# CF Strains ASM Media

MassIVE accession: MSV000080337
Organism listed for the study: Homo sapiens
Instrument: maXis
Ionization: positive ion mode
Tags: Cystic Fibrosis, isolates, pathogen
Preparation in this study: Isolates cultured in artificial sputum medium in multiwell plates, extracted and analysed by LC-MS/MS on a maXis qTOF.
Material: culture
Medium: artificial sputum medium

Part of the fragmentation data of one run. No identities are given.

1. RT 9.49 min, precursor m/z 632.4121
123.139 ... 22; 199.138 ... 19; 209.095 ... 18; 224.062 ... 23; 225.064 ... 21;
234.141 ... 16; 293.169 ... 18; 307.210 ... 22; 308.149 ... 23; 326.165 ... 18;
355.069 ... 42; 355.248 ... 16; 357.066 ... 17; 359.035 ... 19; 371.097 ... 17;
379.271 ... 16; 458.253 ... 28; 493.311 ... 19; 518.255 ... 16; 572.387 ... 24;
585.401 ... 27; 632.406 ... 100

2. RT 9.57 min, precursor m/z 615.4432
123.117 ... 9; 125.097 ... 8; 144.081 ... 7; 155.068 ... 7; 177.134 ... 7;
195.125 ... 9; 198.810 ... 7; 213.074 ... 8; 227.161 ... 12; 234.126 ... 7;
236.137 ... 8; 240.220 ... 7; 261.165 ... 8; 322.202 ... 7; 340.203 ... 7;
374.101 ... 8; 401.359 ... 8; 413.294 ... 8; 429.353 ... 7; 540.010 ... 10;
613.441 ... 7; 615.443 ... 100

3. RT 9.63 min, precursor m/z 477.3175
80.956 ... 31; 81.069 ... 34; 95.095 ... 41; 127.113 ... 41; 137.016 ... 30;
141.022 ... 40; 171.018 ... 31; 193.051 ... 34; 195.125 ... 30; 243.172 ... 31;
243.200 ... 36; 263.044 ... 33; 311.293 ... 38; 312.301 ... 34; 347.272 ... 37;
365.192 ... 31; 366.192 ... 32; 366.227 ... 34; 437.298 ... 35; 439.320 ... 39;
474.314 ... 31; 477.319 ... 100

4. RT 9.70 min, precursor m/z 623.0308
87.864 ... 19; 113.077 ... 22; 117.088 ... 19; 125.990 ... 18; 130.120 ... 18;
173.135 ... 19; 239.235 ... 18; 264.269 ... 100; 264.313 ... 20; 265.269 ... 31;
280.154 ... 19; 298.164 ... 30; 352.951 ... 18; 415.972 ... 24; 477.987 ... 40;
515.309 ... 18; 540.011 ... 54; 558.034 ... 30; 604.289 ... 21; 620.566 ... 18;
621.373 ... 24; 623.029 ... 54

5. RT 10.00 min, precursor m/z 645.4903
109.109 ... 12; 135.129 ... 12; 139.074 ... 10; 154.069 ... 13; 156.049 ... 11;
175.126 ... 10; 208.130 ... 11; 235.143 ... 14; 263.125 ... 12; 264.267 ... 60;
291.189 ... 10; 312.290 ... 13; 313.266 ... 10; 349.349 ... 13; 350.345 ... 10;
380.352 ... 11; 432.336 ... 12; 451.195 ... 10; 560.409 ... 12; 625.528 ... 10;
630.632 ... 11; 645.486 ... 100

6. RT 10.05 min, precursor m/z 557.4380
89.059 ... 4; 117.066 ... 5; 120.081 ... 4; 127.146 ... 3; 130.165 ... 5;
185.891 ... 3; 231.094 ... 4; 240.060 ... 6; 252.124 ... 4; 324.817 ... 4;
327.197 ... 4; 327.873 ... 4; 363.167 ... 4; 374.651 ... 5; 387.268 ... 4;
392.028 ... 4; 419.225 ... 4; 426.163 ... 4; 457.291 ... 5; 485.239 ... 4;
501.406 ... 4; 557.438 ... 100

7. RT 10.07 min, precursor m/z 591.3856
121.035 ... 15; 165.058 ... 19; 211.056 ... 32; 213.079 ... 28; 229.071 ... 26;
258.173 ... 16; 268.270 ... 17; 310.311 ... 44; 311.314 ... 18; 311.326 ... 22;
327.333 ... 28; 345.174 ... 17; 369.158 ... 16; 421.252 ... 22; 422.265 ... 15;
477.858 ... 17; 481.282 ... 31; 532.371 ... 27; 533.376 ... 15; 588.548 ... 20;
589.358 ... 21; 591.382 ... 100

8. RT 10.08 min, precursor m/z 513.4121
187.153 ... 2; 199.108 ... 3; 213.170 ... 3; 238.799 ... 2; 242.128 ... 2;
257.273 ... 2; 258.141 ... 3; 283.259 ... 6; 304.828 ... 3; 311.304 ... 3;
315.767 ... 2; 331.200 ... 2; 403.696 ... 2; 426.790 ... 3; 436.965 ... 3;
455.198 ... 3; 459.296 ... 3; 489.807 ... 3; 497.364 ... 3; 503.028 ... 2;
511.403 ... 4; 513.411 ... 100

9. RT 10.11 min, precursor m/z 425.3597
95.083 ... 7; 132.102 ... 5; 139.113 ... 5; 152.150 ... 4; 161.093 ... 4;
162.132 ... 6; 170.107 ... 4; 171.161 ... 6; 183.064 ... 3; 190.181 ... 6;
217.200 ... 4; 223.099 ... 5; 226.212 ... 5; 227.140 ... 8; 242.202 ... 5;
251.084 ... 4; 306.987 ... 3; 335.260 ... 5; 346.350 ... 5; 352.141 ... 4;
354.222 ... 4; 425.359 ... 100

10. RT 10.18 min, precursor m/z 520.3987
149.099 ... 14; 151.115 ... 12; 153.037 ... 11; 169.095 ... 15; 191.112 ... 16;
192.141 ... 15; 232.132 ... 38; 236.126 ... 20; 250.143 ... 100; 296.148 ... 19;
336.218 ... 12; 347.172 ... 12; 347.331 ... 13; 363.319 ... 12; 366.326 ... 12;
404.236 ... 13; 408.273 ... 21; 452.306 ... 11; 481.280 ... 12; 489.047 ... 11;
518.337 ... 14; 520.395 ... 35

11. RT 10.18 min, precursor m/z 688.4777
89.062 ... 17; 133.068 ... 15; 153.845 ... 18; 177.092 ... 15; 190.904 ... 23;
223.892 ... 14; 233.171 ... 15; 251.095 ... 23; 264.200 ... 14; 270.116 ... 17;
272.130 ... 15; 308.151 ... 21; 314.193 ... 15; 351.239 ... 15; 531.329 ... 15;
551.503 ... 14; 630.450 ... 27; 631.423 ... 16; 685.428 ... 15; 685.456 ... 17;
686.457 ... 36; 688.474 ... 100

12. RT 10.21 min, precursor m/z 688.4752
117.086 ... 8; 159.119 ... 8; 214.141 ... 8; 233.080 ... 8; 237.155 ... 8;
245.135 ... 10; 251.089 ... 24; 260.163 ... 14; 286.157 ... 8; 290.138 ... 13;
305.169 ... 9; 308.150 ... 12; 325.167 ... 9; 380.844 ... 8; 489.500 ... 9;
551.513 ... 16; 628.449 ... 22; 629.451 ... 10; 631.412 ... 9; 685.431 ... 8;
686.464 ... 17; 688.475 ... 100

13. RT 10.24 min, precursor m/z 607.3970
96.090 ... 16; 107.087 ... 13; 151.076 ... 14; 191.142 ... 16; 210.157 ... 13;
225.074 ... 34; 233.150 ... 16; 264.171 ... 13; 283.262 ... 16; 295.219 ... 13;
306.211 ... 15; 314.292 ... 18; 439.200 ... 27; 440.207 ... 13; 493.280 ... 34;
495.267 ... 100; 496.271 ... 39; 547.394 ... 21; 551.330 ... 34; 552.335 ... 35;
605.403 ... 58; 607.401 ... 22

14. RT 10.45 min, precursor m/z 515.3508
105.071 ... 14; 117.017 ... 10; 123.119 ... 11; 154.064 ... 12; 179.102 ... 10;
181.047 ... 12; 182.094 ... 14; 186.884 ... 14; 189.121 ... 11; 235.167 ... 10;
243.032 ... 16; 263.231 ... 10; 283.268 ... 15; 289.805 ... 11; 307.109 ... 16;
363.172 ... 18; 363.804 ... 10; 381.802 ... 10; 420.244 ... 11; 513.431 ... 13;
513.496 ... 10; 515.355 ... 100

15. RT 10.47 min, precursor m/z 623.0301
97.102 ... 25; 240.106 ... 31; 256.266 ... 29; 260.163 ... 27; 264.276 ... 29;
273.932 ... 28; 326.309 ... 27; 347.979 ... 25; 395.974 ... 28; 413.359 ... 29;
415.974 ... 33; 416.975 ... 43; 475.997 ... 61; 497.276 ... 42; 540.002 ... 47;
540.061 ... 28; 558.012 ... 57; 605.452 ... 26; 620.356 ... 49; 621.378 ... 35;
621.415 ... 34; 623.028 ... 100

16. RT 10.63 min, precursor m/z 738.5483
62.913 ... 9; 77.990 ... 7; 120.966 ... 14; 127.037 ... 10; 146.988 ... 8;
164.010 ... 22; 175.134 ... 8; 184.073 ... 32; 185.077 ... 12; 203.133 ... 8;
266.853 ... 7; 313.102 ... 8; 577.511 ... 9; 578.515 ... 10; 599.499 ... 14;
600.494 ... 17; 619.525 ... 13; 697.456 ... 9; 735.462 ... 14; 736.464 ... 11;
736.549 ... 10; 738.549 ... 100

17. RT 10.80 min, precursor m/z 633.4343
87.046 ... 13; 99.112 ... 12; 121.064 ... 12; 135.122 ... 12; 241.064 ... 20;
249.185 ... 14; 263.012 ... 12; 264.268 ... 100; 275.201 ... 21; 282.284 ... 21;
292.293 ... 15; 311.297 ... 14; 315.096 ... 13; 337.277 ... 13; 438.842 ... 12;
521.305 ... 19; 521.365 ... 13; 523.334 ... 22; 586.513 ... 13; 612.596 ... 16;
618.621 ... 12; 633.429 ... 44

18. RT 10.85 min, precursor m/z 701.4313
62.888 ... 8; 80.949 ... 8; 166.112 ... 7; 242.283 ... 7; 251.095 ... 7;
269.111 ... 8; 309.175 ... 8; 366.219 ... 9; 418.837 ... 7; 433.251 ... 7;
444.327 ... 8; 529.329 ... 8; 553.377 ... 11; 563.498 ... 8; 589.376 ... 8;
605.556 ... 9; 698.450 ... 10; 698.932 ... 8; 698.985 ... 8; 699.412 ... 8;
699.480 ... 10; 701.428 ... 100

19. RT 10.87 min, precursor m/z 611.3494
105.004 ... 7; 149.060 ... 8; 177.092 ... 6; 180.192 ... 6; 221.045 ... 7;
263.198 ... 10; 263.225 ... 5; 283.262 ... 6; 305.040 ... 5; 313.181 ... 100;
314.187 ... 17; 314.719 ... 5; 327.337 ... 12; 342.297 ... 5; 391.344 ... 5;
483.376 ... 7; 553.388 ... 90; 554.396 ... 12; 554.520 ... 7; 555.399 ... 6;
609.333 ... 8; 609.394 ... 9

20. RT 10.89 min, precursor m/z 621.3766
141.057 ... 12; 179.015 ... 12; 250.253 ... 12; 269.163 ... 14; 312.181 ... 13;
313.182 ... 100; 314.184 ... 44; 315.174 ... 21; 393.964 ... 25; 397.328 ... 15;
475.998 ... 12; 516.320 ... 12; 531.439 ... 13; 541.002 ... 13; 545.002 ... 13;
553.386 ... 49; 554.396 ... 52; 616.350 ... 13; 618.592 ... 16; 619.366 ... 30;
619.455 ... 13; 619.602 ... 19

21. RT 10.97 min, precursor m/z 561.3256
105.001 ... 29; 121.002 ... 13; 139.123 ... 13; 149.138 ... 16; 169.193 ... 14;
174.065 ... 13; 191.021 ... 12; 193.012 ... 17; 197.183 ... 12; 261.232 ... 12;
282.278 ... 16; 289.249 ... 13; 299.160 ... 15; 345.119 ... 13; 363.163 ... 14;
400.237 ... 12; 515.309 ... 16; 556.191 ... 13; 559.386 ... 60; 559.450 ... 13;
559.516 ... 75; 561.325 ... 100

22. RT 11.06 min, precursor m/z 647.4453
97.100 ... 14; 105.000 ... 21; 116.107 ... 14; 194.820 ... 14; 213.075 ... 26;
242.063 ... 15; 255.176 ... 14; 258.141 ... 13; 260.165 ... 28; 264.274 ... 13;
282.289 ... 13; 294.135 ... 13; 365.733 ... 19; 392.209 ... 16; 402.890 ... 15;
462.279 ... 13; 466.125 ... 13; 531.409 ... 17; 535.323 ... 21; 537.338 ... 26;
587.539 ... 16; 647.443 ... 100

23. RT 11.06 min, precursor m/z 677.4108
84.864 ... 13; 87.044 ... 12; 123.122 ... 13; 144.117 ... 12; 146.104 ... 12;
313.181 ... 29; 314.189 ... 12; 315.175 ... 12; 440.213 ... 12; 491.843 ... 12;
551.284 ... 12; 552.382 ... 12; 553.384 ... 49; 554.385 ... 18; 555.385 ... 12;
565.304 ... 20; 573.887 ... 13; 603.358 ... 15; 632.383 ... 14; 639.461 ... 12;
663.448 ... 13; 677.408 ... 100

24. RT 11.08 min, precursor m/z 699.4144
155.097 ... 13; 166.096 ... 27; 166.119 ... 21; 173.070 ... 13; 200.122 ... 10;
263.205 ... 10; 282.697 ... 10; 292.309 ... 17; 311.291 ... 10; 313.175 ... 17;
328.154 ... 10; 437.198 ... 13; 520.498 ... 12; 527.354 ... 11; 532.970 ... 10;
553.390 ... 11; 554.404 ... 11; 632.498 ... 11; 679.830 ... 12; 697.482 ... 13;
697.661 ... 13; 699.417 ... 100

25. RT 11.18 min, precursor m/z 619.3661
167.939 ... 29; 176.064 ... 23; 199.054 ... 26; 217.103 ... 29; 264.299 ... 32;
268.987 ... 50; 283.262 ... 30; 284.827 ... 26; 291.199 ... 21; 349.327 ... 23;
389.336 ... 22; 415.968 ... 27; 418.882 ... 22; 457.972 ... 31; 462.223 ... 27;
477.990 ... 32; 539.996 ... 44; 540.073 ... 24; 559.398 ... 22; 576.003 ... 31;
617.612 ... 23; 619.365 ... 100

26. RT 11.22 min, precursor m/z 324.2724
99.019 ... 15; 100.015 ... 14; 101.031 ... 10; 112.024 ... 43; 117.961 ... 12;
125.053 ... 8; 146.042 ... 17; 172.039 ... 6; 186.224 ... 9; 222.076 ... 11;
225.081 ... 11; 229.998 ... 14; 233.894 ... 14; 240.122 ... 13; 251.115 ... 9;
253.135 ... 12; 254.868 ... 9; 266.129 ... 10; 282.326 ... 13; 295.175 ... 11;
322.143 ... 11; 324.272 ... 100

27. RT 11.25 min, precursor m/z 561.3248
90.984 ... 11; 157.084 ... 10; 175.040 ... 11; 206.151 ... 13; 241.081 ... 11;
277.123 ... 11; 279.235 ... 15; 281.290 ... 13; 282.279 ... 54; 309.328 ... 18;
310.309 ... 12; 353.351 ... 14; 403.681 ... 10; 453.682 ... 14; 485.401 ... 14;
515.324 ... 15; 517.310 ... 12; 559.378 ... 50; 559.515 ... 100; 559.605 ... 13;
559.760 ... 13; 561.320 ... 69

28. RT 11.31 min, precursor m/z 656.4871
172.887 ... 16; 174.209 ... 17; 216.928 ... 17; 217.121 ... 17; 227.089 ... 16;
258.962 ... 16; 288.191 ... 19; 304.131 ... 18; 318.216 ... 15; 336.904 ... 14;
369.796 ... 15; 373.235 ... 18; 375.252 ... 15; 414.234 ... 16; 432.230 ... 32;
544.360 ... 24; 546.386 ... 16; 547.381 ... 24; 568.442 ... 17; 617.020 ... 23;
653.480 ... 15; 656.481 ... 100

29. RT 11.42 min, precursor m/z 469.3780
96.924 ... 72; 105.071 ... 93; 116.111 ... 100; 117.023 ... 81; 165.022 ... 70;
174.890 ... 52; 175.155 ... 59; 203.105 ... 52; 223.137 ... 70; 257.187 ... 80;
272.982 ... 68; 285.169 ... 55; 285.820 ... 70; 287.173 ... 70; 325.036 ... 52;
346.309 ... 80; 355.177 ... 48; 425.326 ... 54; 447.302 ... 88; 466.537 ... 64;
467.361 ... 72; 467.404 ... 72

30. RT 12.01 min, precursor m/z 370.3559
83.088 ... 12; 95.081 ... 12; 96.922 ... 10; 106.070 ... 9; 135.122 ... 8;
139.137 ... 13; 142.162 ... 16; 147.120 ... 12; 161.136 ... 13; 221.120 ... 9;
229.191 ... 13; 285.320 ... 12; 287.257 ... 9; 324.322 ... 28; 324.957 ... 7;
340.350 ... 7; 364.874 ... 8; 368.200 ... 8; 368.250 ... 12; 368.388 ... 15;
368.422 ... 100
